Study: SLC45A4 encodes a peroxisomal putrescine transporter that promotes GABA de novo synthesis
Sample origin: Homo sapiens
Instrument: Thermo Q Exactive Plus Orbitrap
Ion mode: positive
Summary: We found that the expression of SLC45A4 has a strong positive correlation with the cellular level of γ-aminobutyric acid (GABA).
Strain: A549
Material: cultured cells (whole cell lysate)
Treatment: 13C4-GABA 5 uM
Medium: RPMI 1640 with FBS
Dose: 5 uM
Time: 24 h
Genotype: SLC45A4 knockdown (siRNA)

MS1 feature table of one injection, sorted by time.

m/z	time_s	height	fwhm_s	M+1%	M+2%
338.831	372	2.5e5	10	-	-
430.870	372	2.1e5	5	-	-
374.808	372	1.9e5	7	-	-
312.901	372	1.8e5	8	-	-
336.852	372	1.6e5	6	-	-
180.871	372	1.6e5	8	-	-
204.226	372	1.6e5	34	-	-
274.909	372	1.0e5	7	-	-
140.959	372	1.0e5	6	-	-
376.805	372	8.4e4	6	-	-
347.182	372	8.0e4	12	-	-
314.897	372	7.9e4	8	-	-
115.131	372	7.7e4	14	-	-
318.917	372	7.3e4	6	-	-
184.073	372	6.8e4	7	-	-
331.151	372	6.6e4	8	-	-
217.047	372	3.8e4	12	-	-
373.234	372	3.2e4	3	-	-
490.882	372	2.7e5	8	-	-
400.180	372	2.6e5	16	-	-
237.918	372	1.6e5	6	-	-
139.914	372	1.3e5	22	-	-
255.062	372	1.3e5	12	-	-
476.743	372	1.3e5	9	-	-
329.208	372	1.2e5	9	-	-
374.826	372	1.1e5	4	-	-
269.039	372	1.1e5	6	-	-
401.174	372	8.4e4	14	-	-
336.889	372	7.1e4	6	-	-
340.829	372	7.0e4	10	-	-
332.064	372	5.9e4	7	-	-
252.918	372	5.4e4	15	-	-
410.878	372	4.6e4	7	-	-
160.133	372	4.5e4	5	-	-
273.109	372	4.3e4	11	-	-
119.925	372	4.2e4	6	-	-
115.619	372	3.4e4	3	-	-
261.073	372	3.2e4	4	-	-
392.347	372	1.6e5	15	-	-
222.000	372	1.3e5	13	-	-
638.698	372	1.2e5	9	-	-
272.044	372	1.1e5	6	-	-
530.818	372	6.0e4	10	-	-
238.875	372	4.9e4	10	-	-
370.753	372	3.5e4	3	-	-
438.787	373	1.5e5	9	-	-
536.764	373	8.4e4	8	-	-
432.840	373	7.9e4	14	-	-
332.816	373	5.6e4	7	-	-
572.882	373	5.5e4	9	-	-
298.922	373	5.2e4	10	-	-
322.141	373	5.1e4	9	-	-
245.114	373	4.9e4	9	-	-
538.762	373	3.6e4	6	-	-
173.057	373	3.5e4	4	-	-
208.074	373	3.4e4	3	-	-
254.072	373	3.3e4	3	-	-
206.006	373	3.3e4	3	-	-
231.254	373	1.3e5	34	-	-
278.829	373	1.2e5	9	-	-
140.917	373	7.6e4	9	-	-
497.154	373	6.7e4	8	-	-
448.872	373	5.8e4	12	-	-
440.785	373	5.7e4	8	-	-
229.083	373	5.2e4	14	-	-
139.098	373	5.1e4	8	-	-
217.083	373	4.1e4	10	-	-
457.270	373	3.5e4	7	-	-
287.088	373	3.3e4	7	-	-
172.979	373	3.3e4	3	-	-
178.879	373	4.6e4	5	-	-
322.891	373	4.5e4	12	-	-
281.951	373	3.5e4	8	-	-
316.226	373	2.9e4	6	-	-
162.899	374	8.8e4	18	-	-
194.855	374	7.1e4	23	-	-
202.097	374	5.3e4	4	-	-
167.656	374	5.0e4	8	-	-
360.813	374	4.2e4	15	-	-
202.087	374	2.7e5	5	-	-
214.962	374	1.0e5	19	-	-
277.826	374	4.5e4	17	-	-
208.110	374	3.8e4	2	-	-
273.073	374	3.4e4	12	-	-
408.310	374	3.1e4	4	-	-
223.096	374	3.0e4	17	-	-
478.323	375	5.9e4	7	-	-
488.807	375	4.2e4	10	-	-
223.191	375	1.7e5	7	-	-
215.223	375	3.7e4	34	-	-
188.195	375	3.2e4	28	-	-
182.009	375	2.9e4	3	-	-
211.161	376	4.3e4	7	-	-
550.894	376	3.8e4	20	-	-
390.830	376	3.4e4	13	-	-
266.018	376	3.8e4	16	-	-
117.074	376	2.9e4	6	-	-
334.864	376	1.0e5	17	-	-
488.057	376	6.2e4	10	-	-
141.138	376	3.4e4	21	-	-
167.142	377	8.4e4	8	-	-
135.097	377	4.5e4	11	-	-
298.948	377	4.0e4	10	-	-
164.141	377	2.5e5	8	-	-
216.867	377	8.0e4	20	-	-
428.035	377	7.2e4	18	-	-
137.107	377	5.8e4	12	-	-
292.853	377	5.7e4	17	-	-
163.125	377	4.9e4	8	-	-
141.066	377	3.6e4	16	-	-
248.169	377	3.6e4	15	-	-
170.154	377	1.9e5	7	-	-
162.114	377	5.0e4	8	-	-
187.120	377	4.4e4	7	-	-
222.112	378	5.8e4	17	-	-
111.105	378	3.3e4	8	-	-
329.052	378	3.3e4	7	-	-
169.151	378	3.1e4	4	-	-
166.107	378	3.0e4	3	-	-
205.047	378	3.0e4	9	-	-
166.135	378	1.0e5	8	-	-
260.857	378	3.0e4	6	-	-
157.097	378	8.4e4	9	-	-
195.881	378	6.3e4	17	-	-
131.082	378	3.3e4	14	-	-
129.139	379	2.4e5	35	-	-
201.002	379	2.9e4	2	-	-
230.247	380	5.1e4	21	-	-
485.229	380	3.7e4	12	-	-
170.117	380	3.7e4	15	-	-
206.138	381	3.4e4	11	-	-
128.107	382	3.3e4	17	-	-
296.242	382	3.1e4	11	-	-
117.087	382	3.1e4	9	-	-
97.076	382	2.9e4	5	-	-
166.086	383	4.8e4	15	-	-
134.081	383	3.8e4	18	-	-
106.086	383	1.6e5	17	-	-
297.903	383	3.9e4	11	-	-
203.995	383	5.8e4	15	-	-
147.162	383	5.4e4	33	-	-
127.123	383	4.2e4	17	-	-
127.050	383	3.1e4	7	-	-
186.112	383	3.1e4	13	-	-
452.918	384	6.2e4	14	-	-
175.119	384	3.4e4	10	-	-
198.185	384	3.0e4	11	-	-
145.097	384	6.5e4	72	-	-
334.921	384	5.3e4	14	-	-
399.250	384	3.6e4	19	-	-
268.211	384	3.3e4	7	-	-
166.107	384	2.9e4	10	-	-
92.071	385	5.9e4	13	-	-
143.081	385	3.5e4	17	-	-
232.657	385	3.4e4	14	-	-
534.918	385	3.1e4	11	-	-
89.079	385	5.1e4	18	-	-
102.055	385	5.1e4	61	-	-
124.076	385	4.1e4	16	-	-
200.128	385	4.1e4	12	-	-
172.097	385	4.0e4	13	-	-
156.102	385	3.8e4	15	-	-
149.013	385	3.5e4	12	-	-
244.190	385	5.4e4	16	-	-
327.007	385	5.4e4	19	-	-
146.081	385	4.8e4	16	-	-
139.018	385	4.3e4	18	-	-
164.078	385	3.4e4	11	-	-
259.154	385	3.3e4	12	-	-
256.175	386	5.8e4	13	-	-
344.157	386	4.0e4	18	-	-
165.112	386	3.7e4	5	-	-
436.941	386	6.5e4	16	-	-
150.112	386	6.0e4	16	-	-
180.995	386	3.3e4	14	-	-
201.002	386	3.3e4	7	-	-
322.185	386	1.1e5	10	-	-
431.383	386	5.8e4	10	-	-
310.222	386	4.7e4	13	-	-
401.206	386	4.6e4	14	-	-
340.996	386	4.6e4	7	-	-
252.188	386	4.3e4	15	-	-
214.987	386	4.3e4	17	-	-
184.003	386	3.3e4	6	-	-
111.056	386	2.9e4	14	-	-
168.123	387	2.2e5	13	-	-
196.154	387	1.7e5	12	-	-
354.941	387	1.2e5	12	-	-
212.149	387	1.0e5	14	-	-
419.274	387	9.8e4	12	-	-
240.180	387	8.7e4	14	-	-
282.013	387	5.5e4	9	-	-
156.138	387	5.4e4	18	-	-
196.126	387	4.5e4	15	-	-
237.944	387	4.0e4	17	-	-
208.075	387	3.7e4	15	-	-
155.154	387	3.6e4	10	-	-
291.252	387	3.5e4	9	-	-
128.071	387	3.1e4	8	-	-
224.128	387	3.0e4	11	-	-
238.201	387	1.3e5	12	-	-
228.195	387	1.3e5	16	-	-
112.112	387	1.1e5	35	-	-
90.092	387	1.1e5	17	-	-
125.071	387	5.4e4	15	-	-
202.180	387	5.2e4	20	-	-
105.034	387	5.0e4	16	-	-
240.130	387	4.9e4	15	-	-
76.076	387	3.9e4	12	-	-
239.018	387	3.7e4	6	-	-
336.310	387	3.5e4	12	-	-
191.128	387	3.3e4	13	-	-
112.979	387	3.0e4	12	-	-
210.170	387	1.2e5	15	-	-
178.122	387	1.2e5	6	-	-
284.185	387	1.1e5	12	-	-
226.180	387	8.0e4	13	-	-
444.379	387	5.2e4	16	-	-
130.086	387	5.1e4	14	-	-
84.081	387	4.4e4	49	-	-
416.372	387	4.1e4	16	-	-
255.980	387	4.0e4	8	-	-
245.042	387	4.0e4	15	-	-
159.970	387	3.3e4	17	-	-
235.154	387	3.1e4	17	-	-
333.152	387	3.1e4	10	-	-
179.118	387	3.0e4	6	-	-
112.087	387	3.0e4	14	-	-
235.012	387	2.9e4	13	-	-
360.180	388	2.6e5	14	26	-
262.977	388	1.4e5	10	-	-
146.980	388	1.4e5	15	-	-
388.211	388	1.4e5	10	25	-
103.043	388	7.9e4	4	-	-
339.017	388	7.4e4	10	-	-
281.029	388	6.5e4	8	-	-
323.039	388	6.2e4	14	-	-
326.253	388	5.0e4	17	-	-
264.975	388	4.7e4	6	-	-
256.154	388	4.3e4	15	-	-
458.933	388	4.3e4	9	-	-
299.970	388	4.2e4	7	-	-
183.032	388	4.0e4	14	-	-
240.002	388	3.4e4	5	-	-
202.000	388	3.0e4	12	-	-
194.146	388	3.0e4	10	-	-
258.169	388	3.0e4	16	-	-
141.998	388	2.9e4	9	-	-
146.117	388	2.7e5	17	-	-
297.990	388	1.4e5	10	-	-
121.067	388	8.2e4	5	-	-
160.181	388	7.1e4	34	-	-
182.117	388	4.5e4	15	-	-
436.341	388	4.0e4	10	-	-
110.060	388	3.7e4	11	-	-
114.066	388	3.2e4	13	-	-
173.128	388	3.0e4	15	-	-
139.050	388	5.7e4	16	-	-
239.148	388	5.4e4	13	-	-
117.091	388	4.8e4	13	-	-
374.105	388	4.7e4	4	-	-
247.226	388	4.6e4	13	-	-
211.096	388	4.5e4	14	-	-
165.965	388	4.5e4	19	-	-
213.159	388	4.0e4	19	-	-
232.169	388	3.6e4	15	-	-
379.991	388	3.5e4	11	-	-
97.992	388	3.5e4	14	-	-
298.107	388	3.5e4	5	-	-
325.142	388	3.3e4	17	-	-
199.169	388	3.1e4	12	-	-
167.964	388	3.0e4	9	-	-
292.284	388	3.0e4	9	-	-
338.965	389	1.1e5	9	-	-
79.044	389	8.2e4	5	-	-
117.066	389	7.5e4	6	-	-
119.073	389	7.2e4	5	-	-
200.893	389	6.2e4	2	-	-
322.989	389	6.0e4	3	-	-
388.341	389	3.7e4	18	-	-
302.196	389	3.4e4	12	-	-
364.016	389	3.3e4	3	-	-
89.060	389	3.2e4	15	-	-
318.947	389	8.1e4	3	-	-
309.226	389	4.7e4	15	-	-
266.865	389	4.6e4	1	-	-
102.059	389	3.9e4	5	-	-
101.060	389	3.0e4	12	-	-
360.957	390	1.4e5	4	-	-
442.960	390	1.1e5	3	-	-
404.992	390	5.3e4	2	-	-
208.169	390	3.0e4	7	-	-
184.920	390	1.9e5	2	-	-
420.969	390	8.0e4	4	-	-
183.011	390	4.0e4	2	-	-
133.101	390	3.0e4	21	-	-
198.989	390	1.8e5	4	-	-
250.891	390	1.7e5	2	-	-
146.925	390	9.5e4	3	-	-
208.025	390	8.5e4	6	-	-
312.891	390	5.3e4	2	-	-
290.883	390	4.3e4	1	-	-
245.971	390	3.3e4	2	-	-
226.930	391	1.1e5	3	-	-
239.977	391	1.0e5	5	-	-
122.964	391	1.0e5	4	-	-
286.942	391	8.0e4	2	-	-
240.975	391	7.0e4	3	-	-
358.918	391	1.2e5	2	-	-
274.936	391	1.1e5	3	-	-
402.881	391	1.1e5	2	-	-
486.864	391	8.4e4	2	-	-
408.937	391	7.5e4	2	-	-
548.864	391	7.0e4	2	-	-
158.096	391	4.3e4	61	-	-
380.899	391	2.5e5	3	-	-
280.953	391	2.3e5	5	-	-
115.117	391	2.1e5	3	-	-
266.922	391	1.8e5	4	-	-
524.903	391	1.6e5	2	-	-
450.948	391	1.3e5	3	-	-
340.881	391	1.2e5	2	-	-
239.088	391	1.1e5	3	-	-
252.928	391	1.1e5	2	-	-
212.935	391	1.0e5	2	-	-
269.208	391	1.0e5	2	-	-
129.052	391	1.0e5	2	-	-
356.913	391	9.8e4	3	-	-
526.882	391	9.5e4	2	-	-
240.999	391	8.8e4	4	-	-
368.950	391	8.5e4	1	-	-
229.962	391	7.5e4	2	-	-
464.882	391	7.2e4	1	-	-
434.970	391	5.7e4	1	-	-
213.109	391	5.6e4	2	-	-
175.090	391	5.4e4	264	-	-
474.909	391	4.5e4	1	-	-
400.902	392	1.9e5	2	-	-
462.902	392	1.6e5	2	-	-
159.659	392	1.4e5	3	-	-
422.884	392	1.3e5	2	-	-
281.951	392	1.2e5	4	-	-
490.940	392	9.3e4	2	-	-
364.952	392	8.6e4	2	-	-
282.949	392	8.3e4	4	-	-
129.649	392	7.8e4	2	-	-
167.670	392	6.5e4	1	-	-
225.997	392	6.2e4	3	-	-
225.109	392	6.1e4	2	-	-
338.107	392	5.6e4	2	-	-
522.923	392	1.8e5	2	-	-
187.119	392	1.7e5	2	-	-
270.956	392	1.5e5	3	-	-
304.007	392	1.5e5	4	-	-
438.916	392	1.2e5	2	-	-
628.885	392	1.2e5	2	-	-
708.910	392	9.3e4	1	-	-
250.177	392	8.9e4	2	-	-
207.028	392	6.8e4	3	-	-
246.036	392	2.2e5	2	-	-
104.958	392	1.9e5	2	-	-
390.935	392	1.8e5	4	-	-
604.920	392	1.8e5	2	-	-
482.905	392	1.7e5	2	-	-
408.308	392	1.6e5	3	-	-
646.910	392	1.6e5	3	-	-
362.956	392	1.5e5	5	-	-
328.039	392	1.4e5	2	-	-
546.882	392	1.4e5	3	-	-
186.913	392	1.4e5	2	-	-
544.905	392	1.3e5	2	-	-
165.000	392	1.3e5	5	-	-
648.890	392	1.0e5	2	-	-
465.206	392	9.9e4	2	-	-
393.297	392	9.6e4	2	-	-
730.893	392	9.0e4	3	-	-
710.889	392	6.3e4	2	-	-
728.914	392	2.0e5	3	-	-
551.937	392	2.0e5	3	-	-
574.910	392	2.0e5	2	-	-
788.933	392	1.9e5	2	-	-
696.956	392	1.9e5	4	-	-
466.979	392	1.8e5	4	-	-
413.265	392	1.8e5	4	-	-
535.959	392	1.7e5	6	-	-
697.913	392	1.7e5	4	-	-
739.905	392	1.5e5	2	-	-
472.272	392	1.5e5	1	-	-
481.916	392	1.4e5	1	-	-
626.908	392	1.4e5	3	-	-
438.942	392	1.4e5	3	-	-
586.889	392	1.4e5	3	-	-
952.937	392	1.3e5	2	-	-
602.947	392	1.3e5	3	-	-
313.234	392	1.1e5	4	-	-
216.116	392	1.0e5	3	-	-
534.897	392	7.6e4	1	-	-
762.981	392	7.2e4	2	-	-
486.289	393	2.5e5	2	-	-
105.026	393	2.3e5	2	-	-
